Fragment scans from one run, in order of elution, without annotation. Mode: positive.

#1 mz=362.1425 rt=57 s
mz:93.0330 | rel:38
mz:123.0433 | rel:224
mz:124.0490 | rel:116
mz:125.0577 | rel:51
mz:151.0380 | rel:41
mz:151.0749 | rel:228
mz:152.0740 | rel:55
mz:169.0501 | rel:119
mz:169.0851 | rel:63
mz:181.0713 | rel:1000
mz:182.0753 | rel:117
mz:185.0788 | rel:37
mz:188.0695 | rel:70
mz:189.1054 | rel:40

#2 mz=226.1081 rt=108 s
mz:108.0353 | rel:38
mz:121.0286 | rel:136
mz:149.0237 | rel:1000
mz:150.0279 | rel:188

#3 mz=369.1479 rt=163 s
mz:130.0648 | rel:1000
mz:131.0692 | rel:83
mz:137.0603 | rel:76
mz:145.0270 | rel:97
mz:149.0600 | rel:59
mz:176.0695 | rel:590
mz:177.0544 | rel:252
mz:179.0698 | rel:63
mz:193.0491 | rel:45
mz:193.1173 | rel:113
mz:194.1173 | rel:83
mz:199.0211 | rel:62
mz:217.0287 | rel:40
mz:369.1523 | rel:167

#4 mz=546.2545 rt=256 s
mz:123.1130 | rel:59
mz:153.0910 | rel:84
mz:177.0557 | rel:77
mz:197.0808 | rel:1000
mz:198.0846 | rel:139
mz:199.0173 | rel:87
mz:273.2225 | rel:59
mz:314.1799 | rel:57
mz:331.2248 | rel:143
mz:332.2337 | rel:130
mz:371.2170 | rel:306
mz:372.2269 | rel:106
mz:375.1724 | rel:64
mz:389.2360 | rel:56

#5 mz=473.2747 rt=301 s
mz:97.0633 | rel:41
mz:97.1001 | rel:38
mz:121.1005 | rel:47
mz:123.1170 | rel:49
mz:147.1164 | rel:47
mz:201.1632 | rel:47
mz:470.2896 | rel:1000
mz:471.2530 | rel:227
mz:471.2914 | rel:478

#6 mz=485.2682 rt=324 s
mz:162.1115 | rel:1000
mz:163.1157 | rel:78
mz:177.1266 | rel:36
mz:311.2036 | rel:43
mz:313.2142 | rel:172
mz:324.1622 | rel:98
mz:426.1890 | rel:182

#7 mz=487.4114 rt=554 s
mz:159.1187 | rel:50
mz:165.0922 | rel:68
mz:209.0741 | rel:68
mz:485.3967 | rel:58
mz:487.4119 | rel:1000

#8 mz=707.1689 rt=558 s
mz:184.0745 | rel:50
mz:223.0647 | rel:27
mz:287.0089 | rel:39
mz:299.0619 | rel:53
mz:301.0592 | rel:37
mz:302.0616 | rel:27
mz:355.0695 | rel:49
mz:356.0701 | rel:52
mz:357.0680 | rel:74
mz:358.0638 | rel:34
mz:360.0307 | rel:37
mz:361.0268 | rel:27
mz:371.1009 | rel:33
mz:707.1681 | rel:1000

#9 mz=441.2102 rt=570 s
mz:121.0642 | rel:731
mz:123.0379 | rel:579
mz:133.0851 | rel:1000
mz:135.0785 | rel:509
mz:137.0579 | rel:725
mz:165.0900 | rel:526
mz:177.0905 | rel:479
mz:181.0818 | rel:866
mz:207.1339 | rel:474
mz:233.1875 | rel:696
mz:237.1123 | rel:631
mz:251.1225 | rel:532
mz:253.1021 | rel:807
mz:277.1389 | rel:468

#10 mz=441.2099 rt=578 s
mz:89.0584 | rel:571
mz:121.0631 | rel:1000
mz:123.0398 | rel:981
mz:133.0844 | rel:808
mz:151.0739 | rel:331
mz:163.0713 | rel:327
mz:179.0660 | rel:290
mz:181.0817 | rel:406
mz:235.1298 | rel:342
mz:237.1091 | rel:771
mz:255.1163 | rel:365
mz:271.1581 | rel:316
mz:277.2112 | rel:327
mz:441.2160 | rel:304

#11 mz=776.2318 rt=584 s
mz:223.0625 | rel:322
mz:225.0408 | rel:115
mz:281.0520 | rel:151
mz:285.0089 | rel:197
mz:299.0614 | rel:446
mz:300.0619 | rel:137
mz:355.0693 | rel:1000
mz:356.0684 | rel:319
mz:357.0665 | rel:196
mz:359.0276 | rel:466
mz:360.0279 | rel:116
mz:371.0996 | rel:288
mz:372.1003 | rel:118
mz:429.0857 | rel:180

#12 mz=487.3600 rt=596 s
mz:121.0633 | rel:93
mz:123.0422 | rel:62
mz:133.0827 | rel:58
mz:165.0517 | rel:59
mz:195.0973 | rel:54
mz:209.0784 | rel:84
mz:223.0913 | rel:62
mz:239.0876 | rel:50
mz:255.1231 | rel:51
mz:267.1155 | rel:51
mz:485.3438 | rel:51
mz:487.3620 | rel:1000

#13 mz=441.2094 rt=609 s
mz:123.0419 | rel:1000
mz:135.0838 | rel:354
mz:163.1117 | rel:383
mz:165.0847 | rel:571
mz:181.0831 | rel:400
mz:193.0846 | rel:663
mz:195.1003 | rel:892
mz:209.1154 | rel:513
mz:221.1141 | rel:475
mz:233.1862 | rel:462
mz:237.1089 | rel:483
mz:251.0952 | rel:337
mz:251.1259 | rel:492
mz:439.1963 | rel:575

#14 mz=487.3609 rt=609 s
mz:121.0664 | rel:61
mz:123.0399 | rel:93
mz:181.0837 | rel:50
mz:193.0828 | rel:58
mz:223.0910 | rel:59
mz:359.2152 | rel:52
mz:485.2368 | rel:61
mz:487.3615 | rel:1000

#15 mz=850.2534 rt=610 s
mz:223.0642 | rel:233
mz:281.0520 | rel:132
mz:285.0094 | rel:150
mz:297.0857 | rel:92
mz:299.0621 | rel:429
mz:355.0705 | rel:1000
mz:356.0720 | rel:354
mz:357.0669 | rel:189
mz:359.0285 | rel:294
mz:360.0314 | rel:127
mz:371.1004 | rel:295
mz:372.1022 | rel:156
mz:373.0936 | rel:95
mz:429.0909 | rel:198

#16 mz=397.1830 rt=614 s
mz:83.0845 | rel:328
mz:89.0594 | rel:272
mz:121.0643 | rel:1000
mz:133.0892 | rel:390
mz:165.0904 | rel:683
mz:195.1228 | rel:407
mz:197.0734 | rel:300
mz:209.0772 | rel:555
mz:223.0992 | rel:359
mz:271.1542 | rel:527
mz:321.3205 | rel:483
mz:338.3417 | rel:338
mz:395.1778 | rel:297
mz:397.1834 | rel:579

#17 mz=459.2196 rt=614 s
mz:123.0415 | rel:121
mz:123.0825 | rel:55
mz:137.0566 | rel:76
mz:165.0511 | rel:60
mz:223.0938 | rel:75
mz:237.1077 | rel:102
mz:457.3475 | rel:1000

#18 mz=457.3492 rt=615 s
mz:115.0779 | rel:55
mz:123.0401 | rel:100
mz:137.0590 | rel:88
mz:169.0469 | rel:54
mz:179.0650 | rel:57
mz:181.0799 | rel:110
mz:183.0578 | rel:56
mz:193.0810 | rel:144
mz:197.0771 | rel:66
mz:235.1311 | rel:65
mz:251.1199 | rel:60
mz:255.1214 | rel:61
mz:455.2313 | rel:87
mz:457.3488 | rel:1000

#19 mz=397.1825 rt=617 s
mz:109.0989 | rel:315
mz:121.0643 | rel:1000
mz:123.0413 | rel:248
mz:165.0897 | rel:589
mz:181.0829 | rel:386
mz:197.0731 | rel:223
mz:207.0973 | rel:363
mz:209.0746 | rel:414
mz:233.1874 | rel:245
mz:271.1516 | rel:217

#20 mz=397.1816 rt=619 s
mz:95.0859 | rel:378
mz:109.0660 | rel:276
mz:111.1179 | rel:372
mz:121.0637 | rel:1000
mz:123.0424 | rel:553
mz:123.0797 | rel:541
mz:133.0833 | rel:279
mz:135.1181 | rel:297
mz:149.1358 | rel:240
mz:165.0491 | rel:258
mz:165.0887 | rel:688
mz:223.0927 | rel:535
mz:237.1117 | rel:237
mz:271.1554 | rel:327

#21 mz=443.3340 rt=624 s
mz:93.0679 | rel:32
mz:95.0463 | rel:30
mz:97.0632 | rel:40
mz:121.0629 | rel:119
mz:123.0417 | rel:48
mz:123.0793 | rel:34
mz:133.0835 | rel:35
mz:181.0817 | rel:40
mz:199.0731 | rel:37
mz:223.0924 | rel:30
mz:233.1871 | rel:66
mz:237.1060 | rel:41
mz:315.1822 | rel:58
mz:443.3354 | rel:1000

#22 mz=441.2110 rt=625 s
mz:89.0607 | rel:557
mz:121.0629 | rel:405
mz:123.0412 | rel:1000
mz:133.0857 | rel:426
mz:163.0711 | rel:273
mz:165.0531 | rel:294
mz:179.0640 | rel:574
mz:181.0819 | rel:516
mz:211.0925 | rel:270
mz:239.1377 | rel:263
mz:251.0894 | rel:294
mz:255.1216 | rel:699
mz:295.1477 | rel:419
mz:439.2190 | rel:280

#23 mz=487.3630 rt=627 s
mz:121.0637 | rel:45
mz:123.0425 | rel:144
mz:137.0584 | rel:77
mz:179.0692 | rel:52
mz:179.1064 | rel:57
mz:195.1009 | rel:48
mz:209.0788 | rel:56
mz:209.1183 | rel:50
mz:223.0936 | rel:108
mz:277.2156 | rel:59
mz:487.3619 | rel:1000

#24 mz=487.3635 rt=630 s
mz:89.0590 | rel:56
mz:133.0843 | rel:43
mz:193.0853 | rel:40
mz:209.0767 | rel:72
mz:277.2139 | rel:53
mz:485.2792 | rel:39
mz:487.3609 | rel:1000

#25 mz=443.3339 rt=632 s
mz:89.0572 | rel:46
mz:121.0629 | rel:120
mz:123.0410 | rel:41
mz:133.0869 | rel:36
mz:137.1324 | rel:47
mz:165.0892 | rel:129
mz:177.1192 | rel:44
mz:181.0814 | rel:62
mz:209.1139 | rel:37
mz:251.1231 | rel:38
mz:255.1211 | rel:40
mz:307.1519 | rel:40
mz:315.1792 | rel:101
mz:443.3338 | rel:1000

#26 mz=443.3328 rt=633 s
mz:121.0618 | rel:109
mz:123.0423 | rel:83
mz:137.0516 | rel:28
mz:177.1293 | rel:33
mz:209.1127 | rel:44
mz:233.1890 | rel:43
mz:237.1094 | rel:48
mz:251.1300 | rel:29
mz:295.1534 | rel:26
mz:315.1787 | rel:28
mz:441.2094 | rel:58
mz:443.3336 | rel:1000

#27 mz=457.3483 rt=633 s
mz:137.0560 | rel:68
mz:181.0813 | rel:82
mz:193.0813 | rel:68
mz:195.1003 | rel:79
mz:197.0760 | rel:52
mz:223.0954 | rel:75
mz:253.1484 | rel:52
mz:255.1153 | rel:54
mz:269.1347 | rel:65
mz:295.1509 | rel:58
mz:325.1662 | rel:83
mz:455.3316 | rel:52
mz:457.3485 | rel:1000

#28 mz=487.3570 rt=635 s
mz:123.0409 | rel:82
mz:123.0796 | rel:80
mz:139.0744 | rel:55
mz:151.0971 | rel:40
mz:181.0841 | rel:47
mz:209.0751 | rel:137
mz:210.0882 | rel:42
mz:233.1917 | rel:47
mz:277.2207 | rel:45
mz:487.3575 | rel:1000

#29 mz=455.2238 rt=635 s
mz:123.0779 | rel:1000
mz:133.0857 | rel:533
mz:165.0884 | rel:540
mz:181.0818 | rel:820
mz:195.0910 | rel:606
mz:197.0764 | rel:894
mz:209.0792 | rel:760
mz:237.1086 | rel:513
mz:251.0887 | rel:860
mz:267.1192 | rel:600
mz:325.1578 | rel:693
mz:453.2054 | rel:740
mz:453.2386 | rel:640

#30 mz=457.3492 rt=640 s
mz:123.0399 | rel:110
mz:123.0792 | rel:65
mz:181.0828 | rel:81
mz:195.0933 | rel:51
mz:209.0812 | rel:67
mz:239.0860 | rel:51
mz:253.1053 | rel:61
mz:455.3394 | rel:58
mz:457.3482 | rel:1000

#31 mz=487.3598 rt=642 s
mz:123.0401 | rel:135
mz:123.0771 | rel:50
mz:277.2160 | rel:50
mz:487.3596 | rel:1000

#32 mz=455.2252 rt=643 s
mz:121.0601 | rel:460
mz:123.0401 | rel:881
mz:123.0802 | rel:1000
mz:137.0584 | rel:483
mz:181.0847 | rel:756
mz:193.0816 | rel:858
mz:223.0930 | rel:693
mz:237.1088 | rel:625
mz:251.1267 | rel:705
mz:255.1203 | rel:574

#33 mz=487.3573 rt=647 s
mz:109.1026 | rel:39
mz:115.0779 | rel:40
mz:123.0789 | rel:49
mz:165.0934 | rel:59
mz:197.0763 | rel:77
mz:209.0753 | rel:62
mz:209.1112 | rel:64
mz:224.1395 | rel:36
mz:237.1098 | rel:41
mz:487.3593 | rel:1000

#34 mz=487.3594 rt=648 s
mz:123.0817 | rel:94
mz:197.0749 | rel:41
mz:267.1184 | rel:41
mz:487.3589 | rel:1000

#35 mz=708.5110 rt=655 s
mz:439.2034 | rel:136
mz:495.2659 | rel:728
mz:496.2674 | rel:231
mz:497.2693 | rel:48
mz:551.3266 | rel:1000
mz:552.3311 | rel:365
mz:553.3339 | rel:55
mz:607.3889 | rel:827
mz:608.3925 | rel:384
mz:609.3970 | rel:85
mz:663.4544 | rel:721
mz:664.4570 | rel:354
mz:665.4592 | rel:106
mz:708.5104 | rel:216

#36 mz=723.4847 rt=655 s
mz:439.2020 | rel:65
mz:495.2659 | rel:358
mz:496.2688 | rel:128
mz:551.3271 | rel:444
mz:552.3303 | rel:160
mz:553.3309 | rel:26
mz:607.3898 | rel:432
mz:608.3920 | rel:196
mz:609.3969 | rel:40
mz:663.4541 | rel:274
mz:664.4559 | rel:114
mz:685.4349 | rel:1000
mz:686.4377 | rel:322
mz:687.4384 | rel:32

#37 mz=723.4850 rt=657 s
mz:439.2020 | rel:87
mz:495.2650 | rel:368
mz:496.2684 | rel:113
mz:551.3285 | rel:362
mz:552.3295 | rel:171
mz:607.3929 | rel:363
mz:608.3928 | rel:109
mz:663.4518 | rel:226
mz:664.4593 | rel:85
mz:665.4577 | rel:25
mz:685.4357 | rel:1000
mz:686.4385 | rel:408
mz:687.4368 | rel:73
mz:721.4911 | rel:26

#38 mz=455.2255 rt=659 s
mz:123.0410 | rel:1000
mz:137.0556 | rel:576
mz:181.0848 | rel:668
mz:193.0818 | rel:527
mz:223.1326 | rel:413
mz:237.1073 | rel:620
mz:267.1147 | rel:554
mz:275.1241 | rel:424
mz:455.2215 | rel:489

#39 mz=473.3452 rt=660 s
mz:123.0405 | rel:84
mz:137.0561 | rel:51
mz:197.0750 | rel:68
mz:211.0928 | rel:47
mz:223.0986 | rel:50
mz:471.2685 | rel:44
mz:473.3440 | rel:1000

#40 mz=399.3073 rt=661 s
mz:93.0685 | rel:43
mz:95.0492 | rel:46
mz:95.0835 | rel:49
mz:121.0644 | rel:130
mz:123.0398 | rel:78
mz:135.1154 | rel:43
mz:147.0819 | rel:54
mz:165.0906 | rel:158
mz:233.1880 | rel:43
mz:237.1065 | rel:46
mz:255.1177 | rel:51
mz:271.1521 | rel:137
mz:397.2174 | rel:50
mz:399.3073 | rel:1000

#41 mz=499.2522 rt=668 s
mz:123.0411 | rel:1000
mz:137.0562 | rel:482
mz:163.0760 | rel:574
mz:179.0666 | rel:523
mz:181.0779 | rel:436
mz:193.0831 | rel:451
mz:195.0983 | rel:646
mz:223.0906 | rel:718
mz:237.1057 | rel:744
mz:239.0905 | rel:446
mz:251.1243 | rel:497
mz:267.1164 | rel:467
mz:497.2697 | rel:559
mz:499.2539 | rel:790

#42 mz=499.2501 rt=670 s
mz:121.0622 | rel:513
mz:123.0406 | rel:1000
mz:133.0848 | rel:438
mz:138.0647 | rel:460
mz:177.0927 | rel:487
mz:179.0668 | rel:637
mz:191.1745 | rel:398
mz:195.1017 | rel:721
mz:211.0900 | rel:518
mz:237.1079 | rel:677
mz:267.1197 | rel:535
mz:295.1527 | rel:553
mz:353.1925 | rel:412
mz:496.2917 | rel:420

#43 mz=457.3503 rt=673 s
mz:123.0406 | rel:118
mz:137.0589 | rel:56
mz:139.0694 | rel:39
mz:209.0794 | rel:65
mz:211.0920 | rel:51
mz:255.1205 | rel:57
mz:455.2116 | rel:54
mz:457.3503 | rel:1000

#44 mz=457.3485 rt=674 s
mz:123.0400 | rel:124
mz:197.0791 | rel:66
mz:209.0760 | rel:65
mz:255.1227 | rel:51
mz:295.1497 | rel:48
mz:455.2368 | rel:55
mz:455.3295 | rel:81
mz:457.3510 | rel:1000

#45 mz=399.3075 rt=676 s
mz:121.0645 | rel:205
mz:123.0404 | rel:123
mz:133.0844 | rel:64
mz:165.0894 | rel:129
mz:193.0836 | rel:58
mz:271.1549 | rel:90
mz:397.1887 | rel:45
mz:399.3071 | rel:1000

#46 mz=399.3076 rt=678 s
mz:121.0640 | rel:166
mz:123.0419 | rel:86
mz:165.0908 | rel:79
mz:237.1124 | rel:50
mz:271.1542 | rel:90
mz:399.3082 | rel:1000

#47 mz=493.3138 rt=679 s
mz:195.0965 | rel:50
mz:223.0907 | rel:66
mz:237.1100 | rel:60
mz:375.2129 | rel:52
mz:426.8047 | rel:60
mz:491.2860 | rel:84
mz:491.3333 | rel:78
mz:493.3134 | rel:1000

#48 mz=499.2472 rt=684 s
mz:121.0611 | rel:463
mz:123.0389 | rel:394
mz:164.0762 | rel:366
mz:179.0687 | rel:454
mz:181.0818 | rel:1000
mz:183.0630 | rel:560
mz:193.0873 | rel:356
mz:197.0776 | rel:579
mz:223.0935 | rel:556
mz:237.1080 | rel:787
mz:251.1268 | rel:727
mz:291.1570 | rel:380
mz:295.1522 | rel:431
mz:497.2523 | rel:412

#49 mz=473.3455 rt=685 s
mz:123.0425 | rel:109
mz:123.1171 | rel:61
mz:124.0473 | rel:52
mz:195.0945 | rel:66
mz:305.1360 | rel:64
mz:471.2231 | rel:70
mz:471.3306 | rel:57
mz:473.3458 | rel:1000

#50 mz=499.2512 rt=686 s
mz:121.0602 | rel:250
mz:123.0413 | rel:1000
mz:181.0807 | rel:506
mz:193.0807 | rel:259
mz:197.0779 | rel:759
mz:209.0815 | rel:250
mz:237.1126 | rel:250
mz:255.1169 | rel:244
mz:267.1238 | rel:306
mz:295.1526 | rel:269

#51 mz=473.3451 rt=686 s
mz:197.0797 | rel:61
mz:233.1928 | rel:47
mz:237.1098 | rel:87
mz:267.1191 | rel:53
mz:473.3438 | rel:1000

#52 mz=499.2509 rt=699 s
mz:123.0406 | rel:625
mz:137.0574 | rel:563
mz:138.0623 | rel:399
mz:182.0854 | rel:432
mz:209.0765 | rel:418
mz:223.0916 | rel:418
mz:237.1090 | rel:676
mz:251.1264 | rel:521
mz:283.1179 | rel:418
mz:497.2689 | rel:1000

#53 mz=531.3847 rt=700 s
mz:123.0412 | rel:48
mz:181.0831 | rel:49
mz:195.0988 | rel:42
mz:255.1179 | rel:42
mz:277.2183 | rel:43
mz:283.1077 | rel:46
mz:529.4395 | rel:55
mz:531.3866 | rel:1000

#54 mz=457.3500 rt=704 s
mz:123.0396 | rel:115
mz:181.0811 | rel:53
mz:193.0837 | rel:77
mz:197.0789 | rel:57
mz:237.1021 | rel:55
mz:295.1569 | rel:58
mz:311.1370 | rel:53
mz:455.2323 | rel:61
mz:457.3493 | rel:1000

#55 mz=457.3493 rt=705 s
mz:121.0644 | rel:59
mz:123.0399 | rel:125
mz:197.0748 | rel:101
mz:255.1172 | rel:49
mz:267.1192 | rel:82
mz:457.3482 | rel:1000

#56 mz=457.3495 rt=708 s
mz:183.0588 | rel:53
mz:197.0784 | rel:60
mz:237.1131 | rel:51
mz:455.2283 | rel:47
mz:455.3313 | rel:45
mz:457.3501 | rel:1000

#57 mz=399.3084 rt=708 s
mz:121.0636 | rel:80
mz:123.0394 | rel:83
mz:165.0912 | rel:123
mz:209.1180 | rel:58
mz:233.1902 | rel:53
mz:271.1543 | rel:120
mz:399.3060 | rel:1000

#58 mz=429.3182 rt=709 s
mz:137.0575 | rel:55
mz:179.1067 | rel:57
mz:181.0820 | rel:98
mz:427.2974 | rel:54
mz:429.3175 | rel:1000

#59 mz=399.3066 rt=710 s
mz:111.0807 | rel:62
mz:121.0632 | rel:198
mz:144.9275 | rel:81
mz:165.0899 | rel:76
mz:223.0936 | rel:79
mz:233.1924 | rel:47
mz:237.1051 | rel:48
mz:271.1621 | rel:68
mz:399.3093 | rel:1000

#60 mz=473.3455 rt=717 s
mz:181.0830 | rel:94
mz:197.0732 | rel:44
mz:471.3273 | rel:113
mz:473.3432 | rel:1000

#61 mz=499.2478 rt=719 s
mz:123.0411 | rel:1000
mz:137.0558 | rel:369
mz:153.0488 | rel:384
mz:179.0659 | rel:435
mz:181.0832 | rel:376
mz:193.0810 | rel:549
mz:197.0772 | rel:620
mz:221.1134 | rel:357
mz:223.0906 | rel:329
mz:237.1102 | rel:557
mz:251.0892 | rel:392
mz:353.1959 | rel:349
mz:497.2549 | rel:714
mz:499.2490 | rel:345

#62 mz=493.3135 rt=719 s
mz:123.0407 | rel:54
mz:177.0870 | rel:53
mz:181.0870 | rel:58
mz:193.0786 | rel:67
mz:209.0803 | rel:84
mz:263.1641 | rel:54
mz:491.3024 | rel:74
mz:493.3122 | rel:1000

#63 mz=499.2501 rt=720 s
mz:121.0601 | rel:456
mz:123.0399 | rel:1000
mz:179.0665 | rel:528
mz:181.0842 | rel:850
mz:183.0631 | rel:492
mz:195.1042 | rel:513
mz:223.0906 | rel:461
mz:237.1078 | rel:549
mz:239.0844 | rel:534
mz:253.1004 | rel:487
mz:267.1238 | rel:751
mz:293.1360 | rel:570
mz:367.1773 | rel:471
mz:499.2491 | rel:502

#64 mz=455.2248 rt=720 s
mz:123.0406 | rel:917
mz:123.0786 | rel:626
mz:137.0585 | rel:417
mz:165.0518 | rel:643
mz:181.0852 | rel:428
mz:183.0626 | rel:489
mz:193.0839 | rel:1000
mz:207.1035 | rel:472
mz:209.0751 | rel:934
mz:237.1051 | rel:522
mz:253.1048 | rel:527
mz:267.1204 | rel:676
mz:453.2141 | rel:797

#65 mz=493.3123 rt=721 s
mz:123.0402 | rel:64
mz:175.0359 | rel:58
mz:193.0811 | rel:79
mz:237.1099 | rel:99
mz:251.0892 | rel:53
mz:253.1048 | rel:55
mz:267.1184 | rel:55
mz:491.3008 | rel:107
mz:493.3134 | rel:1000

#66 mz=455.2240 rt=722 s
mz:123.0415 | rel:792
mz:179.1029 | rel:458
mz:181.0836 | rel:500
mz:193.0811 | rel:495
mz:197.0796 | rel:670
mz:209.0757 | rel:1000
mz:211.0939 | rel:814
mz:267.1174 | rel:814
mz:307.1505 | rel:484
mz:453.2399 | rel:447
mz:455.2285 | rel:644

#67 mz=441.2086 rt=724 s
mz:123.0409 | rel:674
mz:137.0544 | rel:476
mz:177.0871 | rel:365
mz:181.0833 | rel:361
mz:183.0638 | rel:587
mz:195.0998 | rel:281
mz:197.0725 | rel:611
mz:209.0813 | rel:649
mz:237.1087 | rel:1000
mz:253.1280 | rel:299
mz:295.1488 | rel:590
mz:351.1779 | rel:337
mz:353.1924 | rel:424
mz:439.1928 | rel:615

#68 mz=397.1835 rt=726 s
mz:80.9476 | rel:502
mz:121.0646 | rel:765
mz:123.0399 | rel:452
mz:163.0733 | rel:479
mz:165.0898 | rel:355
mz:179.0653 | rel:664
mz:181.0794 | rel:576
mz:191.0637 | rel:664
mz:207.0968 | rel:701
mz:209.0789 | rel:1000
mz:267.0853 | rel:387
mz:397.1893 | rel:502

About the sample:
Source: Homo sapiens
MS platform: maXis
Material: urine
Treatment: storage in fridge for 24 hours
Title: Urine Storage Study 5.16.22
